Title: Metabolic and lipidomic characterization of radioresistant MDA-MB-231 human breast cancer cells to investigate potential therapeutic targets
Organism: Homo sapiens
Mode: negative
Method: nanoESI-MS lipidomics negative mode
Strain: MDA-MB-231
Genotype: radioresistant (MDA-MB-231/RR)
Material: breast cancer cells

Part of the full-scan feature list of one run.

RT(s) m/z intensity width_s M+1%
59 551.8 3.0e3 3 -
59 886.6 5.9e3 3 -
59 580.2 5.2e3 5 -
59 806.7 3.9e3 12 -
59 774.5 3.3e3 6 -
59 831.9 3.0e3 8 -
59 658.2 2.8e3 5 -
59 607.9 5.6e3 2 -
59 864.6 4.4e3 5 59
59 1068.0 3.5e3 2 -
59 618.2 3.4e3 4 -
59 1056.8 3.0e3 10 -
59 579.4 2.8e3 1 -
59 761.3 6.3e3 11 -
59 595.3 5.8e3 7 -
59 595.0 4.7e3 1 -
59 509.1 4.7e3 4 -
59 810.4 3.7e3 3 -
59 883.5 3.4e3 6 -
59 773.6 3.0e3 16 -
60 693.5 3.2e3 3 -
60 886.6 6.3e3 4 -
60 579.2 3.7e3 8 -
60 1040.7 3.1e3 19 -
60 577.6 4.8e3 4 -
60 630.6 4.0e3 11 -
60 592.1 6.1e3 6 -
60 807.4 5.8e3 4 -
60 561.2 5.3e3 2 -
60 535.7 4.3e3 1 -
60 718.3 3.7e3 1 -
60 511.5 3.1e3 3 -
60 512.1 3.0e3 6 -
60 604.9 2.9e3 7 -
60 634.2 3.1e3 5 -
60 1062.0 2.9e3 13 -
60 568.4 6.4e3 3 -
60 749.6 3.5e3 4 -
60 589.5 3.4e3 7 -
60 612.0 5.0e3 1 -
60 630.2 3.5e3 5 -
60 508.5 3.2e3 3 -
60 539.1 6.1e3 11 42
60 561.6 6.0e3 5 -
60 578.3 5.4e3 3 -
60 775.6 3.5e3 8 -
60 614.6 3.5e3 4 -
61 1062.6 3.1e3 2 -
61 609.0 6.9e3 13 -
61 760.6 6.8e3 2 -
61 886.3 3.4e3 2 -
61 792.5 3.3e3 1 -
61 553.1 2.9e3 9 -
61 774.5 3.4e3 5 -
61 1039.7 2.9e3 6 -
61 558.4 5.8e3 5 -
61 594.8 4.6e3 3 -
61 1067.2 4.1e3 2 -
61 632.9 3.9e3 11 -
61 693.6 3.0e3 4 -
61 746.5 2.8e3 5 -
61 1030.7 2.7e3 6 -
61 606.0 4.4e3 5 -
61 580.9 3.6e3 8 -
61 1068.7 2.7e3 6 -
61 538.2 5.5e3 2 -
61 632.1 3.9e3 3 -
61 569.2 3.0e3 5 -
61 608.4 6.3e3 5 -
61 598.5 3.4e3 11 -
62 758.1 4.3e3 6 -
62 552.2 3.3e3 2 -
62 635.4 2.8e3 2 -
62 612.4 6.4e3 2 -
62 583.4 5.6e3 5 -
62 590.0 5.5e3 4 -
62 818.4 4.9e3 7 -
62 618.0 3.3e3 6 -
62 550.9 3.2e3 6 -
62 592.3 5.1e3 4 -
62 511.3 4.2e3 1 -
62 835.6 4.0e3 3 -
62 1054.3 2.7e3 1 -
62 819.5 4.9e3 5 55
62 749.7 3.1e3 4 -
62 511.1 5.6e3 7 37
62 608.6 5.2e3 1 -
62 766.6 4.3e3 6 -
62 600.1 3.8e3 3 -
62 776.5 3.2e3 4 -
62 818.0 2.9e3 2 -
62 556.5 2.7e3 2 -
62 1088.3 2.7e3 4 -
62 615.6 4.6e3 2 -
62 613.0 4.3e3 3 -
62 745.6 3.1e3 6 -
62 863.6 4.8e3 5 -
62 590.8 3.8e3 3 -
63 587.4 6.9e3 4 -
63 808.3 6.5e3 13 -
63 609.4 5.7e3 9 -
63 887.8 5.3e3 1 -
63 806.4 4.0e3 8 -
63 581.4 3.7e3 11 -
63 596.7 6.4e3 3 -
63 560.7 4.4e3 1 -
63 597.2 4.2e3 7 -
63 614.5 3.4e3 5 -
63 534.1 2.9e3 5 -
63 835.6 4.3e3 2 -
63 560.1 4.3e3 3 -
63 533.2 3.0e3 9 -
63 748.7 6.2e3 4 -
63 590.2 5.5e3 11 53
63 635.1 3.6e3 10 -
63 806.1 3.3e3 5 -
63 721.6 2.9e3 6 -
63 635.3 2.8e3 2 -
63 610.7 6.9e3 10 -
63 595.2 6.0e3 7 -
63 818.5 5.7e3 2 73
63 618.2 3.6e3 4 55
63 549.0 3.0e3 7 -
63 1038.5 2.9e3 19 -
63 605.0 2.8e3 5 -
63 831.4 2.8e3 10 -
63 551.7 2.8e3 3 -
63 634.2 2.7e3 3 -
63 608.3 6.7e3 9 -
63 607.5 4.2e3 4 -
63 1040.5 4.0e3 6 -
63 759.3 3.6e3 1 -
63 816.5 3.1e3 5 50
63 792.4 2.8e3 5 -
63 538.7 4.5e3 3 -
63 550.2 4.1e3 7 -
63 888.6 3.7e3 7 67
63 791.5 2.9e3 3 -
63 1042.6 2.9e3 3 -
64 578.2 6.3e3 3 -
64 617.1 5.3e3 6 -
64 609.5 5.3e3 6 -
64 614.1 4.7e3 3 -
64 633.1 3.7e3 5 -
64 836.6 3.6e3 2 -
64 833.7 3.3e3 15 -
64 861.6 3.2e3 3 54
64 642.0 2.9e3 3 -
64 566.8 4.8e3 5 -
64 842.6 2.8e3 1 67
64 568.7 2.8e3 1 -
64 785.2 6.5e3 6 -
64 595.9 5.7e3 1 -
64 718.6 5.4e3 3 -
64 834.5 3.8e3 6 -
64 1066.6 3.4e3 8 -
64 811.0 3.1e3 9 63
64 806.0 3.1e3 8 -
64 1065.3 3.0e3 3 -
64 804.4 2.9e3 2 -
64 775.4 2.9e3 4 -
64 805.1 2.7e3 3 -
64 536.0 6.6e3 4 -
64 886.6 6.2e3 6 -
64 836.4 3.7e3 3 68
64 552.3 3.3e3 3 -
64 623.2 2.7e3 14 -
64 599.9 4.0e3 10 -
64 640.1 3.6e3 13 -
64 809.4 3.4e3 3 -
64 831.7 3.2e3 2 -
64 1040.6 3.2e3 14 77
64 630.0 3.1e3 3 -
64 883.6 2.9e3 6 -
64 557.0 5.0e3 13 -
64 590.0 4.8e3 10 -
64 580.0 4.7e3 3 -
64 588.7 3.1e3 3 -
64 748.1 3.0e3 1 -
64 600.7 2.8e3 6 -
64 607.0 6.0e3 12 -
64 630.3 3.5e3 7 -
64 582.6 6.3e3 5 -
64 776.6 3.2e3 10 -
65 558.5 6.3e3 2 -
65 534.5 5.6e3 2 -
65 580.2 5.4e3 7 -
65 774.5 4.2e3 2 -
65 534.1 3.9e3 2 -
65 632.0 3.8e3 11 -
65 1059.4 3.5e3 2 -
65 832.5 3.2e3 6 -
65 553.1 2.7e3 4 -
65 558.9 6.9e3 10 -
65 612.2 6.0e3 5 -
65 611.4 5.5e3 2 -
65 719.6 4.3e3 6 -
65 750.6 3.4e3 9 -
65 718.5 5.4e3 6 -
65 540.1 4.6e3 8 -
65 510.8 4.3e3 3 -
65 615.0 4.4e3 4 -
65 613.7 3.6e3 3 -
65 618.0 3.3e3 5 -
65 764.7 3.2e3 5 -
65 634.3 2.9e3 4 63
65 863.6 5.6e3 6 -
65 595.3 5.6e3 1 -
65 551.1 4.2e3 9 -
65 1067.5 3.4e3 11 90
65 1028.3 2.8e3 2 -
65 1064.3 3.3e3 3 -
65 511.6 2.7e3 1 -
65 807.2 5.9e3 1 -
65 761.4 5.3e3 1 -
65 632.4 3.9e3 2 -
65 631.0 2.9e3 1 -
65 510.1 2.8e3 7 -
66 588.0 5.3e3 15 -
66 595.8 5.0e3 1 -
66 560.6 4.5e3 1 -
66 540.1 4.3e3 9 -
66 624.1 2.9e3 8 -
66 1086.8 2.9e3 1 -
66 592.1 5.8e3 6 -
66 718.6 5.7e3 7 -
66 616.3 5.6e3 1 -
66 582.0 4.6e3 4 -
66 577.1 4.1e3 8 -
66 835.5 4.1e3 3 -
66 568.2 6.6e3 4 44
66 775.6 3.7e3 6 -
66 820.5 3.6e3 2 -
66 749.5 3.4e3 4 -
66 720.5 2.9e3 6 -
66 887.6 5.9e3 2 -
66 612.6 5.6e3 7 -
66 551.3 3.8e3 5 -
66 591.1 3.4e3 6 -
66 592.3 5.0e3 2 -
66 807.4 4.4e3 1 -
66 613.9 4.3e3 2 -
66 766.5 3.3e3 3 54
66 509.1 5.2e3 7 -
66 558.3 4.6e3 4 -
66 632.3 3.5e3 5 -
66 776.7 3.4e3 2 -
66 693.4 3.0e3 2 -
66 557.4 4.1e3 9 -
66 750.7 3.2e3 2 74
66 886.7 4.7e3 1 -
66 509.0 4.7e3 7 -
66 552.5 3.0e3 2 -
67 595.2 6.2e3 7 -
67 611.3 6.2e3 5 -
67 611.8 5.6e3 3 -
67 818.4 4.9e3 12 -
67 791.4 3.1e3 4 -
67 1068.6 3.0e3 3 77
67 773.7 3.0e3 10 -
67 1030.6 2.9e3 4 -
67 608.2 6.6e3 12 -
67 761.4 6.3e3 4 -
67 1042.6 3.1e3 7 -
67 808.9 5.1e3 8 -
67 609.7 4.7e3 1 -
67 593.6 4.7e3 1 -
67 640.2 3.9e3 11 -
67 719.6 3.2e3 3 -
67 722.5 3.2e3 3 -
67 509.3 5.4e3 2 -
67 550.1 4.6e3 10 -
67 759.1 3.8e3 3 -
67 816.5 2.7e3 2 -
67 615.1 4.4e3 8 -
67 589.0 4.1e3 14 -
67 577.6 3.8e3 1 -
67 762.4 3.8e3 6 -
67 1065.5 3.7e3 2 -
67 592.7 3.2e3 6 -
67 623.9 2.7e3 3 -
67 639.1 2.7e3 4 -
67 536.1 6.6e3 2 -
67 550.2 4.8e3 10 -
67 818.7 4.3e3 3 -
67 600.2 3.5e3 3 -
67 864.6 2.9e3 11 -
67 567.0 6.0e3 8 -
67 759.6 5.6e3 8 -
67 721.6 3.9e3 4 -
67 510.7 3.7e3 2 -
67 1040.3 3.2e3 5 -
67 551.9 3.7e3 3 -
67 533.9 3.7e3 3 -
67 1039.3 2.7e3 4 -
68 790.6 4.3e3 4 -
68 1066.6 3.8e3 9 -
68 588.4 3.7e3 3 -
68 748.2 3.5e3 3 -
68 819.4 3.4e3 4 63
68 612.0 6.9e3 11 -
68 583.0 6.6e3 1 -
68 608.9 6.0e3 1 -
68 576.0 5.7e3 12 -
68 886.6 5.1e3 2 -
68 642.3 2.8e3 3 -
68 626.4 2.7e3 3 -
68 616.1 6.3e3 6 -
68 785.1 6.1e3 4 -
68 554.2 2.9e3 7 -
68 594.9 6.1e3 5 -
68 607.2 5.2e3 5 -
68 807.1 5.9e3 4 -
68 863.6 4.0e3 7 -
68 862.6 3.0e3 3 -
68 1064.6 2.8e3 4 -
68 607.9 6.5e3 3 -
68 836.5 3.5e3 5 -
68 634.2 2.9e3 4 -
68 539.1 6.6e3 7 -
68 577.4 4.1e3 7 -
68 591.5 3.6e3 8 -
68 618.1 3.4e3 4 -
68 576.8 3.0e3 3 -
68 624.3 2.7e3 3 -
69 565.7 5.3e3 1 -
69 632.1 4.1e3 2 -
69 534.2 3.9e3 6 -
69 569.1 3.0e3 16 -
69 567.7 4.1e3 1 -
69 863.8 3.7e3 2 -
69 1063.7 3.2e3 7 -
69 560.3 5.2e3 12 -
69 750.6 3.6e3 6 -
69 568.1 6.5e3 3 56
69 835.5 3.9e3 7 -
69 550.8 3.7e3 12 -
69 819.7 3.5e3 1 -
69 721.6 3.0e3 2 -
69 590.3 5.0e3 2 -
69 552.1 4.3e3 5 -
69 834.5 3.9e3 9 -
69 581.2 3.8e3 9 -
69 834.0 2.8e3 1 -
69 807.7 6.2e3 2 -
69 511.0 5.5e3 7 -
69 887.6 5.3e3 4 68
69 597.4 3.6e3 3 -
69 774.4 3.0e3 9 -
69 566.9 4.0e3 1 -
69 626.1 3.6e3 6 54
69 1039.5 2.9e3 8 -
69 1065.9 2.7e3 4 -
69 568.2 5.8e3 1 -
69 534.3 4.2e3 6 -
69 597.5 4.0e3 6 -
69 510.0 2.8e3 15 -
70 818.6 4.4e3 4 -
70 576.0 5.3e3 7 -
70 537.7 5.0e3 2 -
70 861.6 3.6e3 8 -
70 630.8 3.5e3 2 -
70 586.4 6.7e3 2 -
70 810.2 4.3e3 11 -
70 606.3 4.2e3 6 -
70 1012.7 3.1e3 4 51
70 838.5 3.0e3 4 -
70 578.3 5.9e3 2 -
70 746.5 2.7e3 5 -
70 635.0 2.7e3 9 -
70 538.2 6.0e3 12 -
70 580.3 5.4e3 9 -
70 806.7 3.7e3 2 -
70 558.1 3.6e3 2 -
70 835.9 3.5e3 2 -
70 549.0 3.5e3 6 -
70 864.6 3.3e3 7 -
70 1064.2 2.9e3 5 -
70 836.2 2.7e3 2 -
70 607.4 5.5e3 3 -
70 784.6 4.2e3 10 -
70 632.0 3.9e3 7 -
70 614.5 3.0e3 1 -
70 719.7 2.8e3 2 -
70 761.1 5.8e3 11 -
70 598.1 3.7e3 7 -
70 617.3 3.0e3 5 -
70 749.8 3.0e3 1 -
70 623.8 2.8e3 10 -
70 549.2 2.7e3 16 -
71 580.2 4.0e3 2 -
71 630.7 3.4e3 15 -
71 789.4 6.4e3 8 -
71 595.5 5.4e3 3 -
71 776.6 3.4e3 5 61
71 791.4 3.2e3 6 -
71 556.1 2.7e3 3 -
71 567.0 5.7e3 9 -
71 605.0 3.2e3 4 -
71 592.9 2.7e3 2 -
